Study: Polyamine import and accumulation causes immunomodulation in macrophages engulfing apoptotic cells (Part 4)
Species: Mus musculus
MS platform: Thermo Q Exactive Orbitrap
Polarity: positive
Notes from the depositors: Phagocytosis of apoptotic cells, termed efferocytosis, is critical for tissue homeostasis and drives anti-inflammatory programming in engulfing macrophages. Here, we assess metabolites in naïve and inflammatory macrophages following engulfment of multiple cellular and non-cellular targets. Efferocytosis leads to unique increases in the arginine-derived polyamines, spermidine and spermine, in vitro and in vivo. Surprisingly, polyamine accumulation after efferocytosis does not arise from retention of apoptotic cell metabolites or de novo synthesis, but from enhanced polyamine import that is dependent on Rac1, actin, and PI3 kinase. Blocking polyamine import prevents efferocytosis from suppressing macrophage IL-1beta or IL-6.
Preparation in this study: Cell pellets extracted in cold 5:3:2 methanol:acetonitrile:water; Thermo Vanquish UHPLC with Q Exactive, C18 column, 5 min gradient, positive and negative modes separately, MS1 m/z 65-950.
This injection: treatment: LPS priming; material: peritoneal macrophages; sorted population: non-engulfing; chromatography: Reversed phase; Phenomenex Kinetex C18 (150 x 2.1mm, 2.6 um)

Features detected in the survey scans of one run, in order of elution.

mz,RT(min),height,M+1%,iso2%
576.630,0.68,2.3e5,-,-
590.607,0.68,2.2e5,-,-
690.550,0.68,2.2e5,-,-
150.128,0.68,2.2e5,-,-
416.732,0.68,2.0e5,-,-
570.640,0.68,1.8e5,-,-
123.092,0.68,1.7e5,-,-
358.773,0.68,1.7e5,-,-
402.754,0.68,1.6e5,-,-
274.880,0.68,1.6e5,-,-
692.547,0.68,1.6e5,-,-
448.714,0.68,1.6e5,-,-
406.682,0.68,1.6e5,-,-
394.750,0.68,1.5e5,-,-
610.610,0.68,1.3e5,-,-
364.828,0.68,1.2e5,-,-
384.690,0.68,1.2e5,-,-
456.719,0.68,1.3e6,-,-
514.677,0.68,7.4e5,-,-
458.716,0.68,6.9e5,-,-
284.841,0.68,4.0e5,-,-
80.050,0.68,2.3e5,-,-
632.592,0.68,2.3e5,-,-
288.859,0.68,2.1e5,-,-
216.880,0.68,1.9e5,-,-
452.708,0.68,1.8e5,-,-
196.877,0.68,1.6e5,-,-
336.791,0.68,1.5e5,-,-
494.693,0.68,1.5e5,-,-
634.589,0.68,1.4e5,-,-
772.530,0.68,1.4e5,-,-
480.745,0.68,1.2e5,-,-
101.035,0.68,1.2e5,-,-
608.613,0.68,1.1e5,-,-
217.104,0.69,1.2e6,-,-
376.778,0.69,1.1e6,-,-
400.757,0.69,6.7e5,-,-
342.799,0.69,5.7e5,-,-
262.859,0.69,4.9e5,-,-
356.776,0.69,4.6e5,-,-
